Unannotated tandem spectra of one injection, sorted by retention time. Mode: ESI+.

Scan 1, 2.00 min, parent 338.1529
82.945  2
84.960  19
102.970  2
165.102  8
193.097  100
217.764  6
247.037  13
265.048  13
271.073  3
282.159  3
285.052  2
287.127  7
303.064  2
305.138  7
315.063  8
315.122  8
333.132  6
338.149  5

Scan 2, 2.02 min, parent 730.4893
74.097  100
147.186  14
183.162  93
185.159  17
292.229  5
294.226  3
401.292  3
403.290  3

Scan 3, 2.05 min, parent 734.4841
74.097  100
75.100  3
147.186  14
183.162  53
184.166  3
185.159  49
186.163  2
294.225  4

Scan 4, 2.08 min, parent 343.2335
57.071  7
74.097  100
86.097  7
179.083  6
194.250  6
195.250  6
219.056  28
247.745  6

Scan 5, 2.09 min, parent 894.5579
74.097  78
147.186  16
183.162  100
184.166  3
185.159  30
292.229  6
294.224  4
367.660  2
401.293  14
403.249  2
403.292  24
405.289  3
634.722  3
729.389  3
865.428  3

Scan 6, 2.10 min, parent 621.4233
74.097  100
147.186  10
183.162  52
185.159  12

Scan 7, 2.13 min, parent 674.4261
74.097  100
74.880  3
84.010  3
147.186  18
183.162  92
185.160  22
403.292  4

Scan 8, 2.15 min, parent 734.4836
74.097  100
75.100  2
147.186  12
183.162  47
185.159  46
294.225  3

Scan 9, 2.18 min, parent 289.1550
86.097  7
88.040  100
98.097  20
130.065  57
144.102  23
169.076  7
175.087  6
182.085  25
186.128  86
199.123  19
211.123  42
215.088  6
225.139  30
227.119  8
241.133  8
243.149  45
253.134  71
271.144  82

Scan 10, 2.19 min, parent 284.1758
130.065  4
225.102  12
243.113  100
284.176  14

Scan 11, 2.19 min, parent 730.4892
74.097  100
147.186  13
183.162  88
184.166  2
185.159  18
217.266  4
292.228  5
401.292  3
403.291  3

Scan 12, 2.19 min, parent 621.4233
74.097  100
147.186  10
183.162  54
185.159  13
217.236  3

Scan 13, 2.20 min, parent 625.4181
74.097  100
75.100  3
147.186  9
183.162  28
185.159  42
228.819  3
258.801  2
303.315  4
303.349  4

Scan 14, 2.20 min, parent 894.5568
74.097  85
107.936  4
147.186  22
183.162  100
185.159  35
292.227  6
294.228  3
301.831  3
321.657  3
335.692  3
401.293  15
403.292  20
405.285  3
425.257  3
519.281  3
560.364  3
581.331  3
741.983  3

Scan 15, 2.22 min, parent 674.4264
56.953  4
74.097  100
147.185  11
183.162  77
185.159  12
206.950  4
224.866  7
227.096  5
228.083  4
646.399  5

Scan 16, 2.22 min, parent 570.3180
70.037  5
74.097  78
96.079  13
132.055  100
134.052  20
139.970  6
147.185  6
183.162  13
205.144  13
219.937  14
280.252  6
303.319  6
471.663  7

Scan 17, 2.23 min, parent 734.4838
74.097  100
75.100  3
147.186  10
183.162  51
184.168  3
185.159  48
219.057  7
294.225  3
296.224  2
403.292  2

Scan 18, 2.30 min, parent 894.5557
74.097  96
147.186  19
183.162  100
185.159  35
219.920  9
292.227  7
294.224  6
303.329  4
401.294  16
403.291  26
405.289  6
491.684  3
748.660  3

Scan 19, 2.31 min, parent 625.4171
74.097  100
75.100  3
147.185  8
160.139  2
180.921  2
183.162  20
185.159  31
239.806  2
303.333  5
583.798  3

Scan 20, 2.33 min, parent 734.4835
74.097  100
75.100  3
147.186  14
183.162  52
184.165  4
185.159  51
222.747  2
294.224  3
403.292  2
405.288  2

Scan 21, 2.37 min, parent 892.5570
74.097  65
101.899  3
147.186  16
183.162  100
185.159  18
218.133  3
292.226  9
302.959  3
401.295  25
401.796  3
403.289  13
430.456  3
538.409  3

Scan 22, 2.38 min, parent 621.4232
74.097  100
147.186  10
183.162  47
185.159  13

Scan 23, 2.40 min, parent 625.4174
74.097  100
75.100  3
147.185  8
183.163  29
185.159  40
219.237  6
219.261  5

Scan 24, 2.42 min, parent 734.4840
74.097  100
75.100  4
147.186  12
183.162  51
184.166  3
185.159  51
294.224  4
442.125  2
472.042  2

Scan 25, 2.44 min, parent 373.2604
54.029  4
57.071  7
74.097  100
86.096  4
130.065  6
134.014  5
147.005  4
186.899  4
193.098  5
223.108  31
230.094  5
267.170  18
289.064  5
303.335  9

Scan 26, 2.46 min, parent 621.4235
74.097  100
147.186  9
183.162  49
185.159  12

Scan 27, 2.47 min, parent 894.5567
74.097  86
81.070  3
147.186  17
183.163  100
185.160  34
232.024  3
249.827  3
292.227  8
294.224  5
301.062  3
303.344  5
401.294  13
403.291  25
405.286  3

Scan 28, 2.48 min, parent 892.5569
74.097  66
85.001  3
89.947  3
139.874  3
147.186  14
183.162  100
185.159  11
234.784  3
291.079  3
292.228  9
351.963  3
401.293  21
403.292  14
436.928  3
548.470  3
831.168  3

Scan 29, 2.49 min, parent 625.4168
74.097  100
134.879  3
142.146  2
147.186  14
183.163  24
185.159  34
261.168  2
286.962  2
298.228  3
316.124  2

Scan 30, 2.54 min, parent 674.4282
74.097  100
94.871  5
147.186  20
183.162  81
185.159  15
312.718  5

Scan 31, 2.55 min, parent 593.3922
74.097  100
129.912  5
147.185  8
183.162  51
185.160  14
196.241  6
333.798  6
353.006  7
421.325  7

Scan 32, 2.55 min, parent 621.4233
74.097  100
147.186  9
183.162  51
185.159  14

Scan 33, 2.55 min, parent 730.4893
74.097  100
147.186  13
183.162  80
185.160  16
292.228  3
403.293  2

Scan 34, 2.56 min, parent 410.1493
63.940  2
70.066  2
74.097  6
93.117  2
116.071  2
120.081  7
153.099  2
183.092  5
219.257  6
251.128  3
263.082  26
280.099  2
296.176  3
298.094  2
314.891  2
319.095  45
359.108  20
410.150  100

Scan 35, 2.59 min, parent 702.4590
54.067  5
74.097  100
147.186  15
183.163  85
185.159  15
219.911  21
303.322  6
428.487  5
506.258  5
575.122  6
582.712  5
695.336  5
696.945  6

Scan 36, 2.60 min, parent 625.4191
70.066  2
74.097  100
147.186  9
183.162  25
185.160  39
220.174  8
297.774  2
303.328  2

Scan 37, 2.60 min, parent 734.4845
74.097  100
75.100  3
147.186  14
183.162  53
184.166  4
185.159  52
224.811  2
294.226  3
403.294  2
405.286  2

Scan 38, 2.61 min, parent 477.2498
57.071  12
65.073  2
74.097  100
130.066  3
165.066  10
223.986  3
259.108  16
350.340  2

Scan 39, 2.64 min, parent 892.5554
74.097  71
123.067  3
147.185  13
183.163  100
185.159  16
292.227  10
401.295  25
403.291  16
435.000  3
448.380  4
659.651  4

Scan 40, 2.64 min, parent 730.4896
74.097  100
147.186  13
183.162  89
185.159  18
217.267  3
292.229  5
401.296  3
403.292  3

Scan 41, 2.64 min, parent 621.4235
74.097  100
147.186  11
183.162  54
185.159  14

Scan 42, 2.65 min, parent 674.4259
58.942  4
74.097  100
147.186  16
157.822  5
183.162  80
185.159  12
535.859  7

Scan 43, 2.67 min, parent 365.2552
53.035  4
57.071  10
62.893  3
66.057  3
74.097  100
86.097  5
121.066  8
136.074  3
148.076  64
219.175  12
247.145  23
275.138  8
278.166  4
280.336  3
327.896  4
347.137  4

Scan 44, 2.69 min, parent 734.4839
74.097  100
75.101  3
147.186  13
183.162  51
184.165  4
185.159  47
294.225  3
403.293  3

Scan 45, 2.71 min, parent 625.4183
70.066  2
74.097  100
75.100  4
147.186  8
183.162  25
185.159  38

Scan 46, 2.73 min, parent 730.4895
74.097  100
147.186  13
183.162  85
185.159  16
217.247  2
217.273  3
292.229  3
403.291  2

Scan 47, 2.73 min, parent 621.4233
74.097  100
147.186  9
183.162  53
185.159  12

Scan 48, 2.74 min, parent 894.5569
74.097  85
85.072  4
147.186  19
183.162  100
185.159  29
224.092  3
292.228  6
294.225  7
317.310  3
401.293  12
403.291  24
405.285  5
479.997  3
626.173  4

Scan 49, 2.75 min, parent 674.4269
74.097  100
147.185  15
183.162  100
185.159  15
192.801  5
250.029  5

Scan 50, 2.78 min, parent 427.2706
57.071  11
74.097  100
209.129  26
223.087  4

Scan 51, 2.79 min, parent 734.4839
74.097  100
75.100  3
147.186  13
183.162  47
184.167  3
185.159  47
294.225  3

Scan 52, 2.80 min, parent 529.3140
74.097  14
130.065  5
140.011  2
159.091  3
183.092  13
184.076  36
188.069  4
229.071  4
229.097  100
297.162  3
342.181  4
364.012  3
439.196  5

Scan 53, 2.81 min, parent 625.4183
74.097  100
147.185  8
183.163  24
185.159  37
303.322  3
381.974  2
404.391  2

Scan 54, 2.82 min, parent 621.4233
74.097  100
147.186  10
183.162  53
185.160  12

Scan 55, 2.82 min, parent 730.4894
74.097  100
147.186  15
183.162  87
185.160  17
292.228  5
294.225  3
401.294  2
403.290  2

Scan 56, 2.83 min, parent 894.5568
74.097  88
94.125  3
120.090  3
147.186  18
156.080  3
183.162  100
185.159  35
221.149  3
292.228  6
294.225  8
401.294  14
403.292  24
405.288  4
613.011  3
751.190  3

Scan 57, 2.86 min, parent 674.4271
74.097  100
147.185  18
183.163  83
185.159  19
218.827  24
271.327  4
303.337  7
444.006  4

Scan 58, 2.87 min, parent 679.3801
57.070  4
74.097  69
96.079  14
131.083  4
132.055  100
134.052  25
183.162  25
185.159  10
205.145  20
229.099  4
241.121  10
243.118  9
303.315  8
303.347  6
350.186  6
352.182  8

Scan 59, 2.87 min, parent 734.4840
74.097  100
75.100  2
147.186  13
183.162  50
184.166  4
185.159  47
217.763  9
292.228  2
294.225  3
303.315  3
405.290  2

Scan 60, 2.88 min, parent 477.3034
74.097  10
148.928  3
220.059  16
303.348  4
477.304  100

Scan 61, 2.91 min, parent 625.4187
57.071  2
74.097  100
75.100  2
101.991  2
147.185  11
183.162  29
185.159  34
201.807  3
219.978  9
431.513  3
510.541  2
578.572  2

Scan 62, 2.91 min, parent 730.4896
74.097  100
147.186  14
183.162  88
185.159  17
217.262  5
292.228  4
294.225  2
401.294  2
403.292  3

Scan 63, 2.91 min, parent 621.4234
74.097  100
147.186  10
183.162  55
185.159  13

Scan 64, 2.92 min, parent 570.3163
65.899  5
74.097  78
96.079  13
128.146  6
132.055  100
134.052  28
183.162  13
185.161  8
205.144  7
220.186  6
303.346  12
466.524  7

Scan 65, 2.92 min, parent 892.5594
74.097  77
147.186  15
183.162  100
185.159  15
292.227  11
401.294  25
403.290  13

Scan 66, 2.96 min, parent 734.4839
74.097  100
75.100  3
147.186  16
183.162  50
184.165  3
185.159  48
294.225  3

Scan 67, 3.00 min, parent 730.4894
74.097  100
147.186  14
183.162  91
185.160  18
217.268  4
292.228  5
294.226  2
403.290  3

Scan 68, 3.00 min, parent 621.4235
74.097  100
147.186  10
183.162  51
185.159  12

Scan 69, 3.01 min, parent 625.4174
57.071  2
74.097  100
75.100  3
147.186  10
183.163  23
185.160  33
218.249  13
280.185  2
303.323  3
311.352  2

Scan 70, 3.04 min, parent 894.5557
74.097  86
147.186  17
183.162  100
185.160  32
206.152  3
217.763  19
294.225  6
300.672  3
303.325  7
367.820  3
401.295  18
402.285  3
403.291  24
405.285  4
709.422  3

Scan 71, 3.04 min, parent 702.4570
61.907  5
74.097  100
79.989  5
147.185  16
183.162  75
185.159  11
507.075  6
525.539  5

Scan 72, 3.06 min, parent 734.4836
74.097  100
75.100  3
147.186  15
183.162  52
185.159  51
186.162  2
294.225  4

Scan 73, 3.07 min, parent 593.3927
74.097  100
183.162  51
320.073  7
364.265  7
373.068  8
387.740  7
516.800  7

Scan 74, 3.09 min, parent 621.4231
70.066  2
74.097  100
147.186  10
183.162  49
185.159  12

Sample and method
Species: Bacillus subtilis
Study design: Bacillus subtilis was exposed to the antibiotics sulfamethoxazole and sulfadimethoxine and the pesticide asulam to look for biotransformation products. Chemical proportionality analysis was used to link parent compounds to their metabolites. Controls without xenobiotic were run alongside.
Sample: treatment: untreated control
Data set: ChemProp2-Xenobiotic Metabolism
Tags: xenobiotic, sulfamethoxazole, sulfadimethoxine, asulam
